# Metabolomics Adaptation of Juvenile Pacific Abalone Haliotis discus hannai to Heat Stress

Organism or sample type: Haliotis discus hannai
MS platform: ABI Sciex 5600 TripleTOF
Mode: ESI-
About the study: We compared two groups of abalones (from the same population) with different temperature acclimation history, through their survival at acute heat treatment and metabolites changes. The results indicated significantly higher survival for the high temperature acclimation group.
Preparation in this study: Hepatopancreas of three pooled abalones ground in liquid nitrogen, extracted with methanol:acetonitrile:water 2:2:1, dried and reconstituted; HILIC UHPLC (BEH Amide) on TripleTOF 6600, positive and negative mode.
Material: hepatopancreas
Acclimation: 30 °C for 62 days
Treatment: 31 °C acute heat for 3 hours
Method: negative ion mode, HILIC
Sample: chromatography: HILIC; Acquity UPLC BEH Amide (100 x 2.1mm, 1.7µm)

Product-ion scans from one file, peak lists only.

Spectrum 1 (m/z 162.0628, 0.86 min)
moz <- c(41.0047, 41.9987, 59.0017, 61.9898, 63.9625, 64.9792, 72.9922, 78.0300, 79.9572, 80.9656, 83.0296, 91.0580, 94.9774, 99.9254, 115.9178, 118.0274, 122.9759, 129.0505, 155.0477)
abundance <- c(3, 3, 3, 7, 7, 3, 3, 3, 100, 7, 3, 3, 7, 3, 7, 3, 3, 3, 3)

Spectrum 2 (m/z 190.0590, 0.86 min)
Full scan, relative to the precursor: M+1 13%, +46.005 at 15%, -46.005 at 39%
moz <- c(40.0181, 41.9978, 44.9984, 45.9947, 61.9876, 63.9614, 66.0016, 70.0274, 70.9914, 72.9946, 76.0209, 79.9484, 80.0502, 80.9681, 98.0032, 106.0355, 106.9811, 110.0229, 116.0586, 117.0630, 118.0167, 131.0345, 132.0466, 133.0497, 133.9916, 135.0428, 148.0059, 160.0447)
abundance <- c(43, 100, 100, 50, 100, 50, 50, 43, 43, 43, 43, 43, 43, 50, 43, 43, 43, 50, 43, 43, 50, 100, 100, 50, 50, 100, 50, 50)

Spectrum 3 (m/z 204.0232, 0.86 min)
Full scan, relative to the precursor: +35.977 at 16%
moz <- c(41.9987, 59.0136, 60.0185, 61.9865, 66.0358, 79.9572, 81.0440, 81.9524, 82.9579, 94.0280, 95.0308, 96.0074, 97.0484, 108.9715, 118.9682, 130.0374, 141.9620, 160.0162, 162.0027)
abundance <- c(6, 4, 2, 2, 6, 6, 2, 10, 6, 76, 4, 100, 4, 2, 4, 2, 2, 2, 2)

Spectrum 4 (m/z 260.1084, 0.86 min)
moz <- c(41.9996, 59.0125, 61.9876, 72.9910, 78.0362, 79.9559, 80.9656, 82.9605, 91.0539, 92.0571, 94.0321, 96.0074, 106.0659, 106.9768, 109.0492, 119.9743, 126.9012, 129.0601, 130.0582, 133.9883, 150.0267, 152.0682, 178.0315, 188.0406, 189.0092, 190.0210, 202.0255, 217.0354)
abundance <- c(3, 25, 3, 3, 3, 34, 20, 3, 3, 6, 11, 6, 3, 8, 3, 6, 3, 6, 3, 6, 3, 8, 3, 3, 6, 6, 8, 100)

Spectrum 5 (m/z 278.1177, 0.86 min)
moz <- c(79.9559, 80.9631, 81.9524, 94.0334, 106.9826, 121.9449, 122.9822, 124.0066, 125.0055, 126.0052, 129.0601, 133.9867, 138.0165, 150.0216, 152.0994, 153.9839, 178.0502, 182.0345, 190.0152, 202.0115, 206.0138, 217.0395, 218.0074, 230.0312, 234.1653, 234.9939, 243.2711, 260.1034)
abundance <- c(49, 29, 10, 10, 20, 10, 10, 100, 20, 29, 10, 10, 20, 10, 10, 20, 8, 8, 10, 10, 10, 20, 20, 10, 10, 10, 10, 10)

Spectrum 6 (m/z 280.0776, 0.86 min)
moz <- c(41.0119, 42.0023, 60.0273, 61.9865, 63.9580, 74.9915, 79.9559, 80.9681, 82.9605, 94.9788, 96.9681, 106.9797, 119.9774, 122.9790, 126.0036, 129.0537, 135.9671, 137.9868, 157.0560, 164.0410, 170.0527, 171.1043, 172.0818, 176.0364, 200.0568, 218.0137, 265.0379, 278.1029)
abundance <- c(8, 8, 8, 9, 9, 8, 100, 35, 18, 9, 9, 44, 18, 9, 9, 9, 9, 9, 18, 18, 8, 8, 48, 9, 9, 9, 44, 18)

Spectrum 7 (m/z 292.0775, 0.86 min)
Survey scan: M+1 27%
moz <- c(61.9887, 79.9609, 80.9656, 94.9843, 96.9557, 106.9811, 119.9820, 122.9728, 124.0082, 124.9835, 129.0601, 136.0064, 138.0380, 140.0014, 151.0492, 163.0184, 172.0781, 184.0765, 196.1445, 200.0687, 210.0880, 216.0366, 218.0780, 219.0399, 234.0793, 264.0916, 265.0470, 274.0471)
abundance <- c(100, 60, 75, 15, 30, 30, 15, 15, 30, 15, 15, 15, 15, 15, 15, 15, 15, 15, 15, 30, 15, 30, 30, 15, 15, 15, 15, 15)

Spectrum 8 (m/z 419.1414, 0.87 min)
moz <- c(59.0136, 61.9865, 79.9534, 80.9163, 91.0553, 97.0041, 106.9782, 116.0510, 119.9774, 121.0279, 122.9712, 124.0019, 128.0149, 129.0569, 135.0232, 139.0006, 162.0581, 163.0400, 167.0224, 173.0140, 173.9877, 190.0520, 195.0655, 202.0215, 219.0108, 229.0220, 254.8988, 307.1111)
abundance <- c(67, 33, 33, 33, 67, 33, 67, 33, 100, 100, 67, 67, 33, 67, 33, 33, 67, 33, 67, 33, 33, 100, 33, 33, 33, 33, 67, 100)

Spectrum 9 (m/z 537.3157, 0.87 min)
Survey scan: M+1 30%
moz <- c(61.9865, 79.9572, 91.0566, 96.9612, 119.9758, 120.9800, 122.9759, 129.0521, 151.0371, 163.0453, 169.0974, 197.0667, 200.1383, 201.1057, 202.0175, 205.1474, 206.0078, 240.9991, 289.0569, 296.0031, 307.1012, 309.2203, 311.1508, 353.2246, 385.2431, 394.1118, 471.2531, 493.2241)
abundance <- c(7, 7, 4, 7, 100, 18, 7, 7, 7, 4, 7, 4, 18, 4, 4, 4, 4, 4, 4, 4, 4, 4, 4, 4, 60, 7, 7, 7)

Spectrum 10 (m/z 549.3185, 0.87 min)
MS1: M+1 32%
moz <- c(91.0539, 163.0400)
abundance <- c(54, 100)

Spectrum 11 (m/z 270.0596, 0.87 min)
moz <- c(44.0160, 57.0366, 60.0470, 61.9833, 66.0017, 71.0520, 76.0223, 79.9586, 80.9670, 93.0401, 94.0309, 95.9373, 96.0502, 96.9462, 99.0454, 109.0274, 124.0053, 125.0764, 128.0200, 139.9868, 146.0857, 163.0439, 167.9739, 170.1025, 171.1028, 172.1006, 188.0891, 252.2095)
abundance <- c(33, 29, 29, 33, 29, 67, 29, 100, 67, 29, 29, 67, 29, 67, 33, 29, 100, 33, 33, 100, 33, 29, 67, 29, 29, 33, 67, 33)

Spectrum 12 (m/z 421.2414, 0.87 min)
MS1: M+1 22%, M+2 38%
moz <- c(41.9979, 61.9888, 80.9708, 84.0097, 87.0547, 91.0595, 119.9761, 125.1079, 126.0922, 129.0556, 135.0235, 155.1233, 169.0977, 183.1115, 200.1407, 201.1220, 202.0179, 218.0182, 224.1382, 241.0127, 247.0231, 257.0036, 268.2050, 284.9982, 309.2308, 311.0796, 353.2200, 385.2467)
abundance <- c(3, 5, 3, 9, 3, 3, 5, 3, 3, 9, 3, 3, 58, 21, 100, 9, 3, 3, 5, 3, 5, 3, 5, 5, 26, 5, 9, 99)

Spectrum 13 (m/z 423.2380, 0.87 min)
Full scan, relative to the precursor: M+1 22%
moz <- c(59.0191, 61.9866, 79.9561, 80.9658, 83.0272, 84.0084, 91.0555, 111.0484, 119.9745, 122.9730, 129.0588, 163.0313, 167.0136, 169.0977, 182.1505, 183.1153, 200.1407, 201.1141, 202.1437, 203.0118, 205.0170, 236.1073, 255.2292, 309.2259, 353.2068, 379.1695, 385.2439, 387.2462)
abundance <- c(4, 12, 20, 8, 4, 4, 8, 4, 39, 16, 16, 12, 4, 20, 4, 12, 67, 4, 4, 4, 4, 8, 12, 12, 12, 45, 100, 12)

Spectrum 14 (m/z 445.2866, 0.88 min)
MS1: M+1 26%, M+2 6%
moz <- c(59.0126, 84.0084, 129.0540, 169.0959, 183.1096, 200.1407, 201.1260, 224.1361, 268.2073, 309.2284, 353.2068, 385.2411)
abundance <- c(3, 4, 3, 33, 11, 98, 7, 2, 3, 13, 7, 100)

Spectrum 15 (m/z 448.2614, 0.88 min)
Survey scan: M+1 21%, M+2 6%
moz <- c(61.9888)
abundance <- c(100)

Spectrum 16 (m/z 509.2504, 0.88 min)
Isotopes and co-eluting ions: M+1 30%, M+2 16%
moz <- c(61.9888, 79.9598, 94.9790, 122.9746)
abundance <- c(10, 10, 5, 100)

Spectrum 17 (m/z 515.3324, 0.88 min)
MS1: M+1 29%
moz <- c(119.9761, 129.0556)
abundance <- c(2, 100)

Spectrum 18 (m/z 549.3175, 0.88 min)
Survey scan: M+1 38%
moz <- c(91.0541, 129.0556, 163.0421)
abundance <- c(61, 13, 100)

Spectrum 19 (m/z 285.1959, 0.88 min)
moz <- c(41.9970, 59.0137, 61.9921, 79.9548, 80.9658, 83.0579, 87.0560, 91.0528, 94.0322, 94.9776, 96.9614, 110.0585, 117.0404, 119.9730, 122.9777, 129.0588, 138.0151, 173.0273, 177.0638, 184.9837, 200.0433, 201.0204, 207.1534, 213.0216, 225.1619, 229.0182, 239.2401, 257.0014)
abundance <- c(3, 100, 3, 9, 6, 3, 3, 6, 3, 3, 3, 9, 3, 3, 6, 9, 3, 6, 3, 3, 3, 6, 3, 12, 12, 3, 6, 40)

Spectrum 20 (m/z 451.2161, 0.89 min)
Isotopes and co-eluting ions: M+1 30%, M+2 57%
moz <- c(41.9997, 61.9877, 63.9919, 78.9177, 79.9598, 80.9253, 95.9841, 99.0076, 110.0246, 119.9761, 129.0556, 142.0544, 144.0765, 163.0403, 168.0832, 169.0612, 185.0219, 186.0901, 191.1038, 201.0782, 208.1031, 209.0631, 254.1482, 283.2571, 329.1915, 339.1588, 371.1914, 393.0308)
abundance <- c(3, 5, 5, 10, 5, 3, 3, 3, 8, 19, 5, 3, 5, 3, 5, 42, 3, 51, 3, 3, 3, 3, 5, 5, 5, 10, 100, 5)

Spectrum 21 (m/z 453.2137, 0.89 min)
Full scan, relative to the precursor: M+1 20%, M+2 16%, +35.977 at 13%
moz <- c(78.9190, 79.9548, 80.9177, 91.0514, 101.0258, 110.0260, 119.9761, 122.9715, 129.0540, 135.0333, 144.0765, 153.9859, 163.0313, 169.0594, 170.0512, 177.0151, 186.0882, 201.0981, 213.0708, 227.1993, 257.0329, 258.1404, 329.1864, 371.1968, 435.1663, 435.2924, 451.3286, 453.2115)
abundance <- c(12, 6, 17, 6, 6, 6, 17, 12, 17, 6, 6, 6, 6, 29, 6, 6, 29, 6, 6, 12, 6, 12, 12, 100, 17, 12, 12, 12)

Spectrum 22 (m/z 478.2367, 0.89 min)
moz <- c(45.9947, 61.9877, 78.9190, 79.9573, 94.9831, 96.9586, 119.9745, 122.9730, 124.0100, 124.9696, 129.0588, 153.9859, 292.0710, 371.1887)
abundance <- c(3, 100, 3, 6, 4, 3, 3, 48, 3, 4, 3, 3, 3, 4)

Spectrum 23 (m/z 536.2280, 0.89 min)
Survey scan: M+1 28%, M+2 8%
moz <- c(61.9888, 78.9165, 79.9586, 96.9655, 119.9745, 122.9730, 202.0199, 371.1887)
abundance <- c(2, 2, 9, 2, 100, 4, 2, 2)

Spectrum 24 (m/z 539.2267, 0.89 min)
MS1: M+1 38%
moz <- c(79.9586, 80.9139, 94.9776, 119.9730, 121.9684, 122.9762, 163.0367, 326.0959)
abundance <- c(5, 5, 5, 7, 4, 100, 4, 4)

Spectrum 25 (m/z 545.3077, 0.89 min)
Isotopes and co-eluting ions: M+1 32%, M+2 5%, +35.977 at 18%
moz <- c(78.9152, 80.9152, 91.0568, 119.9745, 120.9787, 122.9746, 124.0037, 129.0556, 153.9790, 157.9664, 159.0261, 163.0421, 169.0594, 186.0824, 187.0171, 202.0179, 240.9996, 242.0391, 313.1825, 329.1762, 339.1666, 371.1887, 385.2108, 398.8920, 415.2138, 443.0938, 485.2151, 501.2409)
abundance <- c(6, 3, 6, 8, 6, 11, 3, 90, 3, 3, 3, 11, 14, 14, 6, 3, 6, 3, 3, 3, 6, 100, 3, 3, 6, 3, 3, 3)

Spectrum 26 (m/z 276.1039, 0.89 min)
moz <- c(41.9988, 61.9877, 79.9561, 80.9696, 96.9572, 106.9755, 120.0500, 121.9901, 122.9746, 124.0069, 126.0180, 164.0395, 168.1069, 205.0070, 212.0362, 218.0141)
abundance <- c(9, 5, 16, 11, 3, 3, 3, 3, 5, 100, 3, 3, 16, 7, 3, 3)

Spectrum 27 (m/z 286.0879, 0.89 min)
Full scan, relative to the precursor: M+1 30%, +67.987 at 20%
moz <- c(59.0180, 60.0154, 61.9910, 79.9535, 80.9632, 83.0413, 91.0541, 94.0268, 96.9821, 108.0436, 112.0280, 119.9730, 122.9777, 124.0084, 144.0293, 149.9995, 166.0199, 168.0340, 168.9973, 178.0862, 185.0525, 202.0139, 206.0203, 214.0278, 226.1710, 257.0014, 258.0117, 276.0824)
abundance <- c(60, 40, 40, 60, 40, 20, 60, 17, 17, 40, 20, 40, 20, 100, 20, 20, 20, 100, 17, 40, 17, 20, 20, 20, 20, 20, 60, 40)

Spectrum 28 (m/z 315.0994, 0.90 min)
moz <- c(41.9988, 45.0683, 59.0126, 67.0539, 72.9935, 78.9165, 79.9548, 80.9152, 85.0666, 89.0220, 91.0541, 94.0295, 99.0104, 109.0670, 119.9791, 122.9731, 124.0084, 125.0654, 129.0556, 143.0460, 145.0565, 149.0972, 161.1313, 163.0403, 169.0868, 177.1236, 223.0266, 255.2314)
abundance <- c(5, 5, 9, 9, 5, 9, 5, 9, 5, 5, 100, 5, 5, 9, 9, 9, 5, 9, 33, 5, 5, 5, 14, 9, 5, 5, 9, 27)

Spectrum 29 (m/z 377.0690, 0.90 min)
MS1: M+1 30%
moz <- c(61.9866, 78.9252, 80.9683, 96.9586, 119.9745, 124.0100, 125.0246, 138.9992, 163.0026, 165.0201, 175.0406, 177.0226, 178.9969, 181.0143, 205.0150, 233.0060, 243.0349, 246.0147, 247.0209, 259.0330, 273.0459, 275.0233, 287.0207, 289.0312, 317.0266, 319.0390, 329.0233, 349.0489)
abundance <- c(35, 35, 35, 35, 53, 35, 35, 35, 71, 88, 35, 88, 35, 71, 97, 53, 53, 53, 53, 53, 53, 100, 53, 71, 71, 53, 88, 71)

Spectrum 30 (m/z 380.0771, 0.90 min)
moz <- c(61.9899, 78.9177, 79.9573, 80.9658, 106.9828, 115.0060, 122.9715, 124.0006, 150.0580, 163.0421, 174.0307, 189.0192, 196.0623, 205.0049, 215.0323, 231.0452, 245.0019, 256.0605, 272.0228, 276.0987, 278.0472, 284.2703, 286.0787, 292.0782, 298.0721, 300.0649, 336.0938, 377.2428)
abundance <- c(67, 100, 67, 100, 100, 33, 100, 67, 33, 33, 33, 33, 33, 33, 33, 33, 33, 33, 67, 33, 67, 33, 33, 33, 33, 33, 33, 67)
